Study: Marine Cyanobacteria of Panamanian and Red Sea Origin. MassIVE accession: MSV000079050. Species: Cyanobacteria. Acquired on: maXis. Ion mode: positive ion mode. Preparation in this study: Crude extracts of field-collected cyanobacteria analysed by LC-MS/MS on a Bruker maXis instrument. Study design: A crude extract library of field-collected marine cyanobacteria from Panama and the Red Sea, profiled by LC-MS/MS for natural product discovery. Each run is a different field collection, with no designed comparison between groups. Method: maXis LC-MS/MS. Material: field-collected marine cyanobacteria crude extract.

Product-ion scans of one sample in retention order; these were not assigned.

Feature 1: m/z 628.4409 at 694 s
123.086:13 140.107:31 154.121:12 158.118:35 172.132:32 190.144:22 356.198:23 374.209:70 375.213:19 376.209:36 392.220:24 394.214:16 626.428:12 628.434:100

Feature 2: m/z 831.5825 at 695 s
299.110:4 301.138:4 344.191:5 413.266:47 414.266:10 427.281:100 428.283:24 429.288:11 439.283:13 440.280:7 441.298:27 442.296:12 443.300:6 646.358:4

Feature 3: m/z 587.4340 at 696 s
114.056:43 152.087:41 156.071:68 195.098:41 232.102:45 243.098:41 296.254:61 319.227:47 329.122:44 331.184:48 333.210:45 550.481:69 585.404:100 585.486:61

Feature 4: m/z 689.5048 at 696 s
185.154:9 215.098:5 228.086:9 306.206:5 335.219:18 390.259:5 391.243:6 450.282:8 632.446:5 686.514:6 687.376:7 687.466:14 687.518:16 689.499:100

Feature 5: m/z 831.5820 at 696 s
195.112:5 286.259:4 301.141:13 413.266:80 414.268:19 427.281:100 428.284:31 439.283:12 440.286:6 441.299:52 442.301:10 828.511:5 828.556:6 828.651:6

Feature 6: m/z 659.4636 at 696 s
135.115:8 223.145:11 239.100:10 251.050:8 274.139:8 307.196:9 321.104:11 333.143:7 381.128:8 548.344:9 599.438:8 656.505:9 657.453:8 659.461:100

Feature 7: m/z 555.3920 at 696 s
151.074:13 191.110:8 252.181:8 283.109:9 326.306:11 371.220:9 525.366:9 535.496:8 538.470:9 552.428:10 553.282:11 553.370:8 553.415:11 555.386:100

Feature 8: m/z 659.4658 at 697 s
183.115:9 205.130:10 248.139:7 269.151:13 274.148:9 292.156:8 335.194:9 381.272:8 417.276:16 443.327:18 465.337:8 487.315:18 657.517:7 659.460:100

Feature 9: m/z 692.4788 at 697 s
182.085:11 228.083:8 305.173:8 347.201:9 385.240:10 499.346:10 520.326:10 632.455:14 673.514:9 689.453:9 689.505:23 690.496:19 690.572:8 692.470:100

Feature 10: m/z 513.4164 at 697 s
95.088:4 122.097:4 124.088:11 135.114:6 199.147:7 227.093:4 264.233:5 301.139:6 314.188:4 413.266:17 414.267:8 506.839:5 511.360:27 513.411:100

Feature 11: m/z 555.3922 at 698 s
89.077:29 137.140:25 165.125:23 170.199:25 238.122:26 329.170:21 340.316:42 415.212:25 423.434:26 534.498:23 538.448:27 553.280:44 553.395:34 555.389:100

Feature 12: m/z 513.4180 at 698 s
143.010:3 241.232:5 313.176:3 314.187:2 413.265:7 413.312:2 494.465:3 497.415:3 511.359:40 511.422:2 513.413:100

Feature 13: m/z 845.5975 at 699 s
228.150:4 328.156:7 370.173:5 413.262:5 427.283:80 428.284:29 429.288:9 439.287:9 441.296:100 442.298:32 443.303:9 842.582:6 843.534:7 845.610:7

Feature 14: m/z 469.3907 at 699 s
427.282:18 428.287:4 429.304:3 467.341:4 469.386:100

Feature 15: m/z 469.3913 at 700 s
135.117:1 175.149:2 195.060:2 199.130:2 229.106:2 230.070:2 258.146:2 427.278:13 428.292:1 453.411:3 466.494:2 467.258:3 467.325:3 469.386:100

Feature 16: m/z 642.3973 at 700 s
153.089:6 185.152:9 223.140:7 224.160:6 235.132:12 364.159:11 418.259:6 627.426:6 639.394:6 639.451:10 639.547:6 640.508:7 640.549:7 642.390:100

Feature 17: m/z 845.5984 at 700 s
315.154:14 425.360:9 427.282:100 428.286:23 429.292:5 441.297:89 442.302:32 443.306:6 516.307:5 783.514:9 842.516:6 843.539:8 843.660:5 845.602:7

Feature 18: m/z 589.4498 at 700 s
119.083:5 136.119:5 156.075:6 173.078:4 193.041:5 199.096:6 216.140:5 295.169:6 463.310:7 481.391:5 585.301:6 586.498:5 587.428:20 589.444:100

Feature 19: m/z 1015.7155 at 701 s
94.074:6 165.126:9 249.097:6 324.168:13 326.165:8 685.467:7 703.465:7 734.391:6 735.384:6 1011.591:7 1011.671:20 1012.680:15 1013.669:13 1015.703:100

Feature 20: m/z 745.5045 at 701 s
329.160:12 379.221:15 380.228:15 399.385:9 407.279:11 441.305:13 491.349:9 509.358:10 573.350:13 625.451:10 677.439:9 679.361:10 686.473:17 745.495:100

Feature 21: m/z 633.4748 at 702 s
213.110:7 307.204:8 333.204:8 423.287:7 433.676:7 441.290:7 465.324:9 507.323:8 520.288:8 577.457:22 578.452:9 631.440:24 631.472:20 633.468:100

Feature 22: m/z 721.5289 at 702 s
123.043:6 186.071:6 200.096:6 296.238:7 323.289:6 491.348:8 632.186:5 660.454:7 663.494:7 713.919:7 717.562:6 718.465:12 719.481:23 721.521:100

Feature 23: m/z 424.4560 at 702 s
150.024:48 167.038:81 181.105:77 183.123:72 187.152:83 243.721:73 267.922:72 340.358:73 368.012:74 422.215:100 422.344:54

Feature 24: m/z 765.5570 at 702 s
123.082:46 171.067:42 248.106:42 265.107:54 283.124:45 336.691:45 347.220:66 703.433:49 761.500:51 762.479:52 762.532:61 763.471:99 763.533:100 763.580:46

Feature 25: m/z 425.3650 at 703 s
171.002:2 237.115:2 328.772:2 405.374:1 423.192:3 423.293:4 425.361:100

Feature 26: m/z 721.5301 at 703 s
140.107:3 163.111:3 230.122:5 301.145:4 333.148:3 510.872:4 693.917:4 705.543:5 717.484:5 717.572:3 718.531:7 719.307:4 719.479:22 721.520:100

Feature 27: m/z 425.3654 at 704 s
189.834:2 283.170:2 293.154:2 351.242:2 353.212:1 368.222:2 405.380:1 410.379:2 423.187:1 423.281:3 423.351:1 425.362:100

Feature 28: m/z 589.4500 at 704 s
156.077:5 159.947:3 177.087:4 177.116:3 179.113:3 243.114:4 309.133:4 337.165:3 383.211:4 463.303:5 479.259:4 586.404:4 587.449:8 589.443:100

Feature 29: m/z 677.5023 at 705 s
193.085:5 205.093:4 219.066:5 221.078:7 233.079:5 237.082:5 239.089:8 251.093:5 261.076:5 617.398:5 674.456:16 675.464:17 675.554:6 677.497:100

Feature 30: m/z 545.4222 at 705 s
122.096:5 124.085:12 221.122:7 244.169:8 251.203:7 269.215:6 279.244:5 381.413:9 382.429:5 419.266:9 420.274:10 441.311:8 448.386:6 545.418:100

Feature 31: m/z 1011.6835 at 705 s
277.217:9 295.226:13 375.219:9 589.446:25 590.450:11 591.385:54 591.458:13 592.391:19 592.454:14 593.274:13 593.406:11 699.452:11 1009.629:12 1011.676:100

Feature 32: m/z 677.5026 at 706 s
140.109:5 147.084:5 193.090:6 205.089:5 209.082:4 221.085:6 233.086:4 237.073:9 239.094:5 279.091:8 619.408:5 674.458:11 675.460:8 677.496:100

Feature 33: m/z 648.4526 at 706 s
140.108:6 163.114:4 280.122:4 311.207:5 318.267:4 419.184:4 441.306:4 485.369:4 529.409:6 645.496:4 645.591:4 646.419:9 646.516:7 648.445:100

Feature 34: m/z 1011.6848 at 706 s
146.118:8 149.102:7 503.238:8 589.445:17 591.387:42 591.454:18 592.392:12 593.273:66 593.400:18 593.481:7 594.278:18 699.447:8 1008.753:8 1011.678:100

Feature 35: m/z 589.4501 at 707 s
177.087:5 213.076:3 420.235:3 463.302:3 475.254:3 479.263:3 481.270:3 503.243:25 504.249:5 549.285:9 550.290:3 565.277:4 587.431:3 589.443:100

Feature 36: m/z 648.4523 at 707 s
107.086:5 140.106:12 141.114:4 229.016:3 233.150:3 360.179:3 529.403:7 645.063:3 645.465:3 645.502:4 646.416:3 646.458:3 646.489:4 648.443:100

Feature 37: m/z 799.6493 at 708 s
164.796:4 380.143:4 381.335:100 382.275:7 382.335:26 383.277:3 383.342:4 411.361:4 441.293:19 442.306:6 514.298:4 655.791:4 795.495:5 796.556:4

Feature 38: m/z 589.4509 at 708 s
156.073:2 177.087:3 186.087:3 211.061:2 337.159:2 399.269:2 420.230:3 463.298:2 481.274:2 503.245:13 549.285:8 565.280:2 587.422:2 589.444:100

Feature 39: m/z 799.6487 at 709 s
106.074:4 161.095:6 206.122:4 216.193:4 231.091:4 381.335:100 381.391:8 382.337:23 383.339:8 385.365:4 425.268:4 441.295:18 442.304:6 797.551:6

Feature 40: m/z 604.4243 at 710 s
120.021:3 160.112:4 176.118:4 187.144:4 219.134:4 322.161:7 467.361:5 485.376:5 486.389:4 601.453:4 601.543:5 602.466:6 602.530:4 604.418:100

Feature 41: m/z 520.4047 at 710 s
126.067:6 163.109:7 173.096:6 188.110:8 191.104:9 192.104:12 250.144:26 251.151:13 271.156:7 296.147:12 408.283:8 517.434:8 518.381:8 520.400:100

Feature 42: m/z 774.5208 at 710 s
231.104:15 259.092:16 277.110:24 288.158:11 295.117:27 334.163:13 375.161:16 378.195:13 602.378:14 712.464:13 714.482:25 715.496:22 772.496:57 774.510:100

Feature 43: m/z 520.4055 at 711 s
100.075:11 145.098:6 149.095:8 191.108:11 193.123:7 232.134:11 250.143:25 251.145:6 278.139:6 296.152:11 408.273:15 505.409:5 517.385:8 520.400:100

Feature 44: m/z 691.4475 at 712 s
159.079:5 205.086:20 223.094:7 233.081:13 251.092:47 252.097:5 269.105:7 407.164:6 519.287:10 631.417:6 632.436:6 688.479:13 689.514:12 691.440:100

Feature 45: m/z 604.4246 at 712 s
147.115:5 162.136:4 177.088:4 185.084:5 186.101:4 262.196:4 273.221:5 276.163:8 322.168:15 485.385:8 601.466:8 601.547:4 602.440:7 604.416:100

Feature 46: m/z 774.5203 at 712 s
277.104:10 295.117:27 296.124:10 297.135:9 334.169:23 335.169:15 421.264:10 602.362:13 603.368:11 663.392:11 714.487:25 718.442:11 772.495:34 774.513:100

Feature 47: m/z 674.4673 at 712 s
137.135:5 143.086:8 235.178:6 303.144:6 335.219:7 392.223:6 403.249:6 421.249:7 456.303:7 610.470:6 671.472:8 671.870:6 672.476:14 674.460:100

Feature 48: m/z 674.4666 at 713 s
93.068:16 187.103:14 244.134:16 269.101:15 294.127:13 335.222:40 363.122:14 403.248:21 421.256:18 422.261:13 529.370:16 671.471:18 672.492:19 674.462:100

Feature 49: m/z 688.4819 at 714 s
205.086:39 223.096:10 233.081:17 251.092:100 269.101:18 325.163:13 497.311:15 519.295:28 576.346:9 579.313:15 631.416:26 632.429:10 686.462:19 688.476:38

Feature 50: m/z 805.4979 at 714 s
149.059:23 163.112:73 205.122:24 365.195:17 415.176:95 416.181:22 471.237:100 472.242:35 527.299:83 528.301:43 637.296:27 638.301:17 675.355:29 693.367:32

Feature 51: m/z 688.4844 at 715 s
187.076:9 205.087:28 223.100:8 233.079:17 251.092:100 252.093:17 269.102:21 407.167:8 519.292:22 520.298:12 579.319:9 631.416:21 686.457:14 688.476:40

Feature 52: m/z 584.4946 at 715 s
122.070:45 165.059:24 166.090:25 191.140:24 199.094:22 211.051:24 221.133:22 223.101:23 243.130:22 315.182:50 441.322:100 488.119:22 563.508:19 581.288:21

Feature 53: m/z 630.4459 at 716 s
93.066:12 140.105:31 155.104:15 165.090:16 190.171:12 233.234:14 243.121:13 257.127:12 262.232:12 418.365:13 441.286:12 485.344:15 628.517:22 630.440:100

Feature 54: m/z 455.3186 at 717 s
175.016:23 201.091:7 315.170:5 354.373:9 355.375:5 413.255:11 414.266:5 453.299:13 453.369:7 455.312:100

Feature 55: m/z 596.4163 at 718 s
123.082:9 140.107:100 141.110:17 149.131:5 151.078:5 158.119:7 225.075:7 324.209:7 342.185:14 360.190:11 411.270:7 593.393:13 594.417:12 596.416:9

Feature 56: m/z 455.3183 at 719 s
175.017:6 189.016:2 197.866:3 315.153:7 354.375:4 413.269:2 452.401:3 453.292:7 453.329:2 453.405:4 455.315:100

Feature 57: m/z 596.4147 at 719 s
140.107:100 141.110:10 143.081:7 158.118:8 225.074:11 281.136:7 342.184:12 343.180:7 344.182:6 360.195:19 361.205:10 411.275:10 593.414:15 596.410:22

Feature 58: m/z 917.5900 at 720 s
503.245:21 521.257:14 552.272:22 565.244:37 579.260:66 580.266:33 606.246:18 607.254:45 608.255:15 639.283:49 640.286:21 885.551:20 886.560:15 917.578:100

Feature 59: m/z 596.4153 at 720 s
123.079:7 133.066:6 140.108:100 141.111:11 207.066:8 225.077:22 299.149:7 342.183:16 360.196:13 361.202:7 411.271:25 467.341:7 593.468:7 596.407:22

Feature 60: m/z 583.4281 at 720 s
151.076:32 161.061:14 179.072:29 180.073:15 190.064:12 197.081:17 207.064:38 225.077:100 226.077:23 281.139:47 299.151:38 411.273:33 412.277:13 467.333:17

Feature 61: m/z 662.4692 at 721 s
147.060:39 172.135:45 216.136:39 244.134:76 262.145:42 286.148:36 290.134:47 308.150:80 364.207:65 382.231:45 457.302:38 525.414:100 526.412:36 659.471:37

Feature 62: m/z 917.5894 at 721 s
503.243:12 521.254:9 552.273:17 565.246:24 579.261:39 580.265:28 606.246:11 607.254:25 608.257:13 639.282:28 640.286:19 885.553:12 886.561:12 917.581:100

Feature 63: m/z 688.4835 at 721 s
205.086:16 233.082:13 251.092:33 269.106:9 290.140:10 308.150:13 404.204:8 516.332:14 576.355:13 628.455:16 629.458:7 631.411:7 686.464:20 688.477:100

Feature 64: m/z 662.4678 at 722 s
161.131:10 262.141:5 286.267:5 308.147:13 364.203:6 411.263:5 441.301:7 525.412:17 526.423:8 659.443:9 659.503:8 660.474:9 660.583:6 662.462:100

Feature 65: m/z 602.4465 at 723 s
133.064:14 161.060:28 179.071:28 189.056:18 207.066:53 225.077:100 321.132:13 411.274:17 433.255:39 434.259:12 493.275:12 545.382:46 600.420:16 602.438:43

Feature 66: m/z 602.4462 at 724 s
161.060:25 179.070:33 207.065:35 225.076:100 226.079:13 299.146:12 378.192:15 411.278:21 433.255:40 490.312:15 493.278:15 545.381:38 600.424:24 602.438:79

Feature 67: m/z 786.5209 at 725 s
254.156:9 282.150:7 300.158:17 318.174:13 346.167:19 347.160:11 351.110:7 364.177:7 455.304:7 614.369:18 674.387:9 726.485:22 727.513:15 786.513:100

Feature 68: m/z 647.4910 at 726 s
162.089:8 219.102:8 237.089:9 276.191:8 364.175:7 629.531:6 630.469:5 644.413:38 644.508:5 644.601:6 645.423:25 645.492:20 645.579:9 647.486:100

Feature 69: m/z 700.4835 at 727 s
205.098:11 219.107:11 274.143:24 292.154:19 302.136:16 320.150:33 416.204:14 420.247:10 528.329:22 529.333:11 589.373:10 640.450:11 641.461:19 700.478:100

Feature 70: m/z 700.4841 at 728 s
246.148:6 256.133:21 261.109:9 274.146:14 292.157:9 302.142:7 320.151:32 321.150:6 528.329:22 588.352:11 640.454:20 641.465:8 698.487:7 700.477:100

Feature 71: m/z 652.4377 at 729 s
140.109:7 168.102:11 251.095:11 261.073:8 279.086:9 279.187:8 339.287:10 396.190:40 397.196:19 398.188:18 603.541:9 649.469:10 650.450:20 652.432:100

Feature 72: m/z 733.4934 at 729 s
163.075:10 279.086:10 337.082:8 360.186:12 383.210:11 449.218:24 495.347:9 561.338:23 562.349:10 618.398:8 621.358:8 730.528:21 731.539:13 733.485:100

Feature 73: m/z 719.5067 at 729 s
135.109:6 165.167:5 173.099:6 223.152:5 403.774:5 439.306:5 465.308:6 549.336:8 677.509:6 715.548:6 716.503:9 717.481:12 717.527:9 719.503:100

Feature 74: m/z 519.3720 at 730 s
133.103:2 165.097:1 256.114:2 277.114:1 295.117:2 297.130:1 333.155:1 389.236:2 407.241:8 408.248:1 516.406:2 517.372:4 517.461:2 519.364:100

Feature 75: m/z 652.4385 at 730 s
339.291:33 374.138:30 374.211:36 396.192:100 397.195:55 398.182:37 455.314:30 603.527:40 619.531:37 649.442:57 649.522:33 649.634:33 650.485:40 650.586:36

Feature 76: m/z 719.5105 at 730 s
129.976:5 156.181:4 255.081:5 289.174:5 334.192:4 455.309:5 506.349:3 576.759:5 589.371:4 606.355:3 716.577:3 717.448:5 717.510:6 719.503:100

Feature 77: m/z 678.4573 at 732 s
246.149:35 256.132:30 274.145:59 284.125:32 292.151:44 302.144:54 320.149:100 321.152:43 376.211:40 394.223:66 396.195:36 506.351:67 660.643:29 675.469:33

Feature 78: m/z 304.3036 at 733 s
91.055:9 121.964:8 196.974:9 206.966:5 212.236:10 213.244:5 221.988:8 304.302:100

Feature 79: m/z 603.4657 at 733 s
139.000:19 200.139:17 207.065:20 209.131:17 338.245:14 345.246:15 355.215:21 377.212:15 477.332:19 488.298:17 600.425:100 601.433:31 601.469:42 601.536:19

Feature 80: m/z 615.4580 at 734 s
122.097:38 147.089:25 193.083:30 239.089:22 359.222:25 372.179:32 390.189:71 456.682:28 502.314:100 503.314:52 599.410:32 613.338:23 613.440:53 613.541:34

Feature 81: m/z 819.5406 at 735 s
146.121:16 323.114:8 335.135:9 377.228:8 519.357:9 538.257:11 539.264:20 541.266:9 587.351:8 700.477:7 759.491:15 816.556:25 817.553:26 819.535:100

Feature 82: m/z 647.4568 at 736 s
140.106:8 279.090:3 344.181:3 405.186:3 406.187:4 423.204:11 517.312:2 518.309:2 535.322:21 536.321:12 644.477:3 645.460:4 645.514:5 647.451:100

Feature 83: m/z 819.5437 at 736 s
146.118:14 259.094:8 261.126:7 282.149:7 323.121:7 539.260:21 540.262:16 548.392:7 587.364:9 798.592:7 801.579:8 816.563:12 817.564:39 819.536:100

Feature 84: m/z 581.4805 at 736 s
190.120:8 197.142:6 233.155:6 237.110:7 293.213:8 338.306:7 401.195:8 562.493:9 578.435:6 579.382:8 579.458:98 579.549:11 579.714:7 581.474:100

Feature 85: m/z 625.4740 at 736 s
161.061:9 163.074:38 179.074:9 181.048:31 181.085:12 207.064:13 209.082:11 235.059:17 252.246:9 253.072:100 254.073:18 271.081:40 272.088:11 383.210:15

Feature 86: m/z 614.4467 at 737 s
316.115:2 372.177:4 390.187:19 390.251:1 391.192:5 428.235:3 446.251:4 502.314:46 503.315:13 504.319:4 558.375:2 559.378:1 612.476:1 614.438:100

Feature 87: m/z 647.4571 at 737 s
242.119:3 271.078:3 293.064:3 311.078:4 405.192:8 423.198:12 517.313:4 535.324:20 536.321:6 537.324:4 547.363:3 644.480:5 645.498:6 647.449:100

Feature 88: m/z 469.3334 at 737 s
329.177:6 332.211:5 467.258:13 467.322:5 469.328:100

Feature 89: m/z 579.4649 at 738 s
118.085:5 175.152:5 187.152:5 219.140:5 232.129:8 329.247:7 396.425:5 503.244:6 563.483:5 576.524:7 577.395:5 577.491:8 577.530:8 579.459:100

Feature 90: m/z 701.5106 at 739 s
256.136:12 274.147:11 302.140:11 375.192:11 376.177:10 416.219:9 459.316:16 528.325:10 588.351:10 589.376:19 593.327:9 640.449:10 699.519:9 701.500:100

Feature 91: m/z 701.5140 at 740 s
228.138:45 274.141:49 320.149:75 420.348:43 459.318:86 460.313:75 487.302:46 488.297:47 505.314:37 589.383:50 590.365:44 640.446:36 697.479:39 699.511:100
